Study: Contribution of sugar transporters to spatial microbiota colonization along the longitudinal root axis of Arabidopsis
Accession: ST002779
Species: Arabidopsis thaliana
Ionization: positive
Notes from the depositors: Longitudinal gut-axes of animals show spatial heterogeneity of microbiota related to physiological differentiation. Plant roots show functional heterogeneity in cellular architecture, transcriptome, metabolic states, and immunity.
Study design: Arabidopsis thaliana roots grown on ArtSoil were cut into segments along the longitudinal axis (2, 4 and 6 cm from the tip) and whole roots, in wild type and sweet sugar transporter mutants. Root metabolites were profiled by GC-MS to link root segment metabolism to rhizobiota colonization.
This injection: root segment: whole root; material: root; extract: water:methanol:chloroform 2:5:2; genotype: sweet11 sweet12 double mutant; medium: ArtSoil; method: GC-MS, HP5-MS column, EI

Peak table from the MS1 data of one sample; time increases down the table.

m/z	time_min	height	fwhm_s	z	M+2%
157.0	20.10	2.3e3	2	-	-
139.1	20.10	2.3e3	2	-	-
169.0	20.10	2.2e3	2	-	-
172.0	20.10	2.1e3	2	-	-
231.1	20.10	2.0e3	2	-	-
469.3	20.10	1.7e3	2	1	-
170.0	20.10	1.3e3	2	-	-
201.1	20.11	7.5e3	2	1	13
117.0	20.11	5.5e3	3	-	-
329.2	20.11	4.9e3	2	1	-
111.1	20.11	4.7e3	2	-	-
83.1	20.11	4.3e3	3	-	-
247.1	20.11	2.9e3	2	1	-
156.0	20.11	2.3e3	2	-	-
297.2	20.11	2.2e3	2	1	-
99.0	20.11	1.6e3	3	-	-
171.0	20.11	1.4e3	2	-	-
129.0	20.11	5.2e3	3	-	-
95.0	20.11	3.2e3	3	-	-
85.1	20.11	3.0e3	3	-	-
112.1	20.11	2.4e3	2	-	-
84.0	20.11	2.2e3	3	-	-
173.0	20.11	1.9e3	2	-	-
367.3	20.11	1.6e3	2	-	-
123.0	20.11	1.6e3	3	-	-
116.0	20.11	1.3e3	3	-	-
204.1	20.11	5.4e3	2	-	-
185.1	20.11	3.8e3	2	-	-
296.2	20.11	1.4e3	2	-	-
228.1	20.11	1.3e3	2	-	-
386.2	20.11	1.5e3	2	1	-
369.0	20.33	1.4e3	2	-	-
221.1	20.33	4.1e3	2	-	-
295.0	20.33	2.2e3	2	-	-
399.3	20.46	4.5e3	2	1	12
203.0	20.46	1.3e3	2	-	-
156.0	20.53	3.1e3	2	-	-
466.1	20.53	2.5e3	2	-	-
374.0	20.53	2.3e3	1	-	-
219.0	20.53	2.1e3	2	1	-
187.0	20.53	2.0e3	2	-	-
310.9	20.53	1.4e3	2	-	-
218.0	20.53	6.2e3	2	-	-
389.0	20.53	5.2e3	2	-	-
467.1	20.53	3.3e3	1	1	20
390.0	20.53	2.9e3	2	-	-
391.1	20.53	1.4e3	2	1	25
451.1	20.54	8.8e3	2	1	21
373.0	20.54	4.9e3	2	-	-
179.0	20.54	3.2e3	2	-	-
529.1	20.54	2.8e3	2	-	-
530.1	20.54	1.7e3	2	1	18
374.9	20.54	1.7e3	2	1	-
157.0	20.54	1.6e3	5	-	-
180.0	20.54	1.3e3	2	-	-
194.9	20.54	1.3e3	3	-	-
202.0	20.57	1.8e3	4	-	-
184.1	20.57	1.8e3	2	-	-
112.1	20.57	9.3e3	2	-	-
70.1	20.57	8.5e3	2	-	-
71.1	20.57	8.4e3	2	-	-
84.0	20.57	3.6e3	2	-	-
97.0	20.57	3.5e3	3	-	-
98.0	20.57	3.0e3	2	-	-
139.0	20.57	2.4e3	2	-	-
297.1	20.57	2.1e3	2	1	-
111.1	20.57	1.6e3	2	-	-
158.0	20.57	1.6e3	2	-	-
113.1	20.58	4.9e3	2	1	-
83.1	20.58	4.9e3	2	-	-
203.1	20.58	2.6e3	2	-	-
125.0	20.58	2.0e3	2	-	-
166.0	20.58	1.9e3	2	-	-
121.0	20.58	1.5e3	2	-	-
255.0	20.58	1.4e3	7	-	-
82.0	20.58	1.4e3	3	-	-
143.0	20.58	3.0e3	2	-	-
315.1	20.58	1.6e3	2	-	-
169.0	20.58	1.2e3	3	-	-
361.2	20.58	5.6e3	2	1	20
117.0	20.58	4.9e3	2	-	-
116.0	20.58	2.1e3	2	-	-
161.0	20.59	1.5e3	2	-	-
155.0	20.62	1.7e3	2	-	-
243.1	20.66	1.5e3	2	-	-
189.0	20.66	1.8e3	2	-	-
245.0	20.66	1.3e3	2	-	-
361.1	20.67	1.1e4	2	1	21
217.1	20.67	9.7e3	2	1	-
169.0	20.67	2.2e3	2	-	-
236.0	20.67	1.9e3	2	-	-
494.2	20.67	1.4e3	2	1	-
319.1	20.67	1.3e3	2	-	-
271.0	20.67	1.9e3	2	-	-
333.1	20.67	1.5e3	2	1	-
361.2	20.71	3.5e3	2	-	-
132.0	20.72	3.0e3	3	-	-
425.3	20.72	1.9e3	2	1	-
339.0	20.74	6.7e3	2	1	-
402.0	20.74	6.6e3	2	-	-
145.1	20.74	5.4e3	2	-	-
413.0	20.74	3.5e3	2	-	-
206.0	20.74	3.4e3	2	-	-
250.9	20.74	2.5e3	2	-	-
192.0	20.74	2.5e3	3	-	-
162.9	20.74	2.0e3	3	-	-
487.0	20.74	2.0e3	2	-	-
578.2	20.74	1.7e3	2	-	-
155.0	20.74	1.3e3	3	-	-
265.0	20.74	1.0e4	2	1	-
325.0	20.74	1.0e4	2	1	-
279.1	20.74	8.3e3	2	-	-
205.0	20.74	7.6e3	2	-	-
399.0	20.74	6.4e3	2	-	-
475.0	20.74	5.2e3	2	1	-
489.1	20.74	5.2e3	2	1	-
417.1	20.74	5.1e3	2	1	18
461.0	20.74	4.8e3	2	1	-
193.0	20.74	4.6e3	3	-	-
403.0	20.74	4.6e3	2	1	-
280.1	20.74	4.1e3	1	-	-
248.9	20.74	3.4e3	2	1	-
353.1	20.74	3.0e3	2	-	-
535.0	20.74	3.0e3	2	-	-
400.0	20.74	2.9e3	2	-	-
219.0	20.74	2.6e3	2	-	-
577.2	20.74	2.5e3	2	-	-
473.0	20.74	1.9e3	2	1	-
285.0	20.74	1.9e3	2	-	-
322.9	20.74	1.9e3	2	-	-
414.1	20.74	1.8e3	2	-	-
477.0	20.74	1.8e3	2	1	22
491.0	20.74	1.7e3	1	1	22
536.0	20.74	1.7e3	2	-	-
563.1	20.74	1.6e3	1	1	-
235.0	20.74	1.6e3	2	-	-
179.0	20.74	1.5e3	3	-	-
310.9	20.74	1.3e3	2	-	-
194.0	20.74	1.2e3	2	-	-
459.0	20.74	3.3e3	2	1	-
385.0	20.74	2.3e3	2	1	-
87.0	20.74	2.2e3	2	-	-
462.9	20.74	1.7e3	2	1	-
443.1	20.74	1.6e3	1	1	-
533.0	20.74	1.6e3	2	1	-
579.2	20.75	1.4e3	2	-	-
161.0	20.75	1.2e3	3	-	-
531.3	20.75	1.2e3	2	-	-
204.1	20.85	4.9e3	3	-	-
361.2	20.85	3.2e3	2	-	-
362.1	20.85	1.3e3	2	-	-
315.0	20.93	1.5e3	2	-	-
169.0	20.93	2.8e3	2	-	-
196.0	20.93	1.9e3	2	-	-
361.1	20.94	6.9e3	1	1	18
271.0	20.94	1.7e3	1	-	-
243.1	20.94	1.5e3	2	-	-
451.1	20.98	6.7e3	2	1	28
156.0	20.98	3.5e3	2	-	-
389.0	20.98	3.2e3	2	-	-
186.9	20.98	2.9e3	2	-	-
390.0	20.98	2.0e3	2	-	-
178.9	20.98	1.9e3	2	-	-
373.0	20.99	3.7e3	2	1	-
529.1	20.99	2.4e3	2	-	-
467.1	20.99	2.4e3	2	-	-
530.1	20.99	1.9e3	1	1	23
156.9	20.99	1.3e3	4	-	-
204.1	21.04	5.0e3	2	-	-
197.0	21.05	4.9e3	2	-	-
216.0	21.05	1.4e3	2	-	-
259.0	21.05	1.6e3	2	-	-
299.0	21.05	1.5e3	4	1	27
369.1	21.10	1.3e3	2	-	-
221.1	21.10	4.7e3	2	-	-
295.1	21.10	2.4e3	2	-	-
222.0	21.10	1.3e3	2	-	-
130.0	21.11	2.0e3	2	-	-
83.1	21.11	5.3e3	2	-	-
111.1	21.11	5.0e3	2	-	-
145.1	21.11	3.9e3	2	-	-
98.0	21.11	3.8e3	2	-	-
95.1	21.11	3.7e3	2	-	-
132.0	21.11	3.0e3	2	-	-
113.0	21.11	2.3e3	2	-	-
156.0	21.11	1.9e3	3	-	-
266.1	21.11	1.4e3	2	-	-
110.0	21.11	1.4e3	3	-	-
201.1	21.12	8.7e3	2	1	-
341.2	21.12	6.9e3	2	1	-
117.0	21.12	5.7e3	3	-	-
97.0	21.12	5.4e3	2	-	-
129.0	21.12	5.4e3	2	-	-
213.1	21.12	4.7e3	2	1	-
357.3	21.12	4.2e3	2	1	-
71.0	21.12	4.2e3	2	-	-
85.1	21.12	3.6e3	2	-	-
143.0	21.12	3.1e3	2	-	-
70.1	21.12	3.0e3	2	-	-
159.0	21.12	2.8e3	2	1	-
112.0	21.12	2.7e3	2	-	-
139.1	21.12	2.5e3	2	-	-
84.0	21.12	2.3e3	2	-	-
229.1	21.12	2.2e3	2	-	-
157.0	21.12	2.1e3	2	-	-
99.0	21.12	1.8e3	2	-	-
173.0	21.12	1.6e3	2	-	-
171.0	21.12	1.5e3	2	-	-
231.1	21.12	1.4e3	2	-	-
154.1	21.12	1.4e3	2	-	-
170.0	21.12	1.4e3	2	-	-
228.1	21.12	1.3e3	2	-	-
185.1	21.12	1.3e3	2	-	-
151.0	21.12	1.3e3	3	-	-
247.1	21.12	4.6e3	2	1	-
109.0	21.12	2.5e3	2	-	-
123.0	21.12	2.3e3	2	-	-
325.2	21.12	1.9e3	2	-	-
215.1	21.12	1.9e3	2	-	-
172.0	21.12	1.8e3	2	-	-
169.0	21.12	1.6e3	2	-	-
497.4	21.12	1.6e3	1	1	-
395.3	21.12	1.2e3	2	1	-
246.1	21.12	1.8e3	2	-	-
356.1	21.12	1.4e3	3	-	-
121.0	21.19	1.3e3	4	-	-
159.0	21.19	4.8e3	2	-	-
70.1	21.19	3.9e3	2	-	-
81.0	21.19	3.7e3	3	-	-
171.1	21.19	2.2e3	2	-	-
125.1	21.19	1.8e3	3	-	-
243.0	21.19	1.4e3	3	-	-
201.1	21.19	1.1e4	3	1	10
341.2	21.19	9.0e3	3	-	-
111.1	21.19	7.5e3	3	-	-
129.0	21.19	7.0e3	3	-	-
357.3	21.19	6.8e3	3	1	11
83.1	21.19	6.5e3	3	-	-
213.1	21.19	5.6e3	2	1	-
247.1	21.19	5.4e3	2	-	-
145.1	21.19	5.0e3	2	-	-
85.1	21.19	4.8e3	3	-	-
95.1	21.19	4.7e3	3	-	-
98.0	21.19	4.7e3	3	-	-
143.0	21.19	4.1e3	2	-	-
139.0	21.19	3.4e3	3	-	-
91.0	21.19	3.4e3	3	-	-
231.1	21.19	3.2e3	2	1	16
169.1	21.19	3.2e3	2	-	-
82.0	21.19	2.9e3	3	-	-
172.0	21.19	2.8e3	2	-	-
215.1	21.19	2.8e3	3	-	-
173.1	21.19	2.7e3	3	1	-
266.2	21.19	2.0e3	3	-	-
68.0	21.19	1.8e3	3	-	-
170.0	21.19	1.7e3	3	-	-
116.0	21.19	1.7e3	3	-	-
138.0	21.19	1.6e3	2	-	-
93.0	21.19	1.4e3	5	-	-
117.0	21.20	7.9e3	3	1	-
97.1	21.20	6.3e3	3	-	-
71.1	21.20	6.1e3	3	-	-
132.0	21.20	4.3e3	4	-	-
112.1	21.20	3.7e3	3	-	-
84.1	21.20	3.7e3	3	-	-
229.1	21.20	3.4e3	3	-	-
246.1	21.20	3.4e3	2	-	-
113.1	21.20	3.2e3	3	-	-
228.1	21.20	2.8e3	2	-	-
157.0	21.20	2.6e3	3	-	-
325.2	21.20	2.3e3	3	1	-
497.4	21.20	2.0e3	3	1	-
154.0	21.20	1.8e3	3	-	-
248.1	21.20	1.7e3	2	-	-
128.0	21.20	1.3e3	4	-	-
123.0	21.20	2.4e3	3	-	-
356.2	21.20	1.7e3	2	-	-
342.2	21.20	2.6e3	3	-	-
255.0	21.20	1.4e3	24	-	-
99.0	21.21	2.7e3	3	-	-
72.0	21.21	1.9e3	6	-	-
356.1	21.21	1.3e3	4	-	-
185.1	21.21	5.7e3	2	1	12
268.2	21.21	4.7e3	3	-	-
324.3	21.21	2.7e3	2	-	-
137.1	21.21	1.7e3	3	-	-
156.0	21.22	3.4e3	3	-	-
109.1	21.22	3.0e3	3	-	-
414.3	21.22	2.0e3	2	-	-
110.0	21.22	1.6e3	3	-	-
395.3	21.22	1.7e3	3	1	-
257.0	21.42	1.3e3	3	-	-
205.0	21.46	5.7e3	2	-	-
487.0	21.46	2.0e3	2	1	-
323.0	21.46	1.4e3	2	-	-
339.0	21.47	6.2e3	2	1	-
145.0	21.47	5.0e3	2	-	-
461.0	21.47	4.3e3	2	1	-
280.0	21.47	3.2e3	2	-	-
219.1	21.47	2.7e3	2	-	-
353.0	21.47	2.7e3	2	-	-
459.0	21.47	2.6e3	2	-	-
490.1	21.47	2.2e3	2	-	-
473.0	21.47	2.0e3	2	1	-
285.0	21.47	1.8e3	2	1	-
384.9	21.47	1.7e3	2	-	-
403.9	21.47	1.7e3	1	-	-
299.0	21.47	1.6e3	3	-	-
459.9	21.47	1.3e3	1	-	-
225.0	21.47	1.3e3	2	-	-
265.0	21.47	9.2e3	2	1	-
325.0	21.47	8.9e3	2	1	-
279.0	21.47	7.9e3	2	-	-
399.0	21.47	5.9e3	2	1	-
475.0	21.47	4.5e3	1	1	-
489.1	21.47	3.9e3	2	-	-
206.0	21.47	3.4e3	2	-	-
413.0	21.47	3.2e3	2	-	-
248.9	21.47	3.0e3	2	-	-
535.0	21.47	2.8e3	1	1	-
250.9	21.47	2.3e3	2	-	-
162.9	21.47	2.0e3	5	-	-
443.1	21.47	1.8e3	1	1	-
579.1	21.47	1.7e3	2	1	-
477.0	21.47	1.5e3	2	1	-
160.9	21.47	1.5e3	2	-	-
414.0	21.47	1.5e3	2	-	-
563.1	21.47	1.5e3	2	1	-
235.0	21.47	1.4e3	2	1	-
491.0	21.47	1.4e3	2	1	22
533.0	21.47	1.4e3	2	1	-
577.2	21.47	3.9e3	2	1	-
164.9	21.47	1.7e3	4	-	-
462.9	21.47	1.3e3	2	-	-
197.0	21.62	8.5e3	2	1	18
135.0	21.62	7.2e3	3	1	14
216.0	21.62	1.4e3	2	-	-
391.0	21.62	1.3e3	2	1	26
433.2	21.62	3.5e3	2	-	-
259.0	21.62	3.2e3	2	1	-
203.0	21.62	1.6e3	2	-	-
206.0	21.62	1.6e3	3	-	-
204.1	21.63	1.1e4	2	-	-
129.0	21.63	8.0e3	2	-	-
218.1	21.63	5.3e3	2	-	-
318.1	21.63	5.2e3	2	-	-
305.1	21.63	4.3e3	2	1	19
289.1	21.63	3.5e3	2	1	-
319.1	21.63	2.9e3	2	-	-
219.0	21.63	2.5e3	2	-	-
231.0	21.63	2.2e3	2	-	-
243.1	21.63	2.1e3	2	-	-
169.0	21.63	1.9e3	3	-	-
320.1	21.63	1.7e3	2	1	-
434.2	21.63	1.7e3	2	-	-
233.1	21.63	1.6e3	2	-	-
293.1	21.63	1.6e3	2	-	-
143.0	21.63	1.5e3	2	-	-
271.0	21.63	1.4e3	3	-	-
205.0	21.63	3.2e3	2	-	-
230.0	21.63	2.4e3	2	-	-
156.9	21.63	1.3e3	4	-	-
155.0	21.63	1.6e3	3	-	-
344.9	21.63	1.3e3	2	-	-
295.1	21.83	2.5e3	2	-	-
369.0	21.84	1.5e3	2	1	-
157.0	21.94	1.6e3	2	-	-
169.0	21.95	5.7e3	2	1	14
271.1	21.95	4.7e3	2	1	19
243.1	21.95	4.4e3	2	1	-
450.2	21.95	3.1e3	2	1	27
309.1	21.95	2.4e3	2	1	-
232.1	21.95	1.7e3	2	-	-
245.1	21.95	1.6e3	2	-	-
229.0	21.95	1.5e3	2	-	-
155.0	21.95	1.4e3	9	-	-
235.0	21.95	1.4e3	2	-	-
116.0	21.97	1.5e3	6	-	-
88.9	21.98	1.6e3	113	-	-
305.1	21.99	4.6e3	2	-	-
141.1	21.99	1.3e3	4	-	-
129.0	21.99	7.4e3	2	-	-
103.0	21.99	6.3e3	5	-	-
361.2	21.99	6.3e3	2	1	-
218.1	21.99	5.8e3	2	-	-
318.1	21.99	5.2e3	2	-	-
319.1	21.99	4.2e3	2	1	19
189.0	21.99	2.9e3	2	-	-
293.1	21.99	2.8e3	2	1	-
203.1	21.99	2.1e3	2	-	-
231.0	21.99	1.9e3	2	-	-
306.1	21.99	1.9e3	2	-	-
332.0	21.99	1.6e3	3	-	-
190.0	21.99	1.4e3	2	-	-
229.0	21.99	1.2e3	2	-	-
433.2	21.99	4.7e3	1	1	23
230.1	21.99	4.7e3	2	-	-
219.1	21.99	3.7e3	2	-	-
243.1	21.99	2.8e3	2	-	-
143.0	21.99	1.9e3	3	-	-
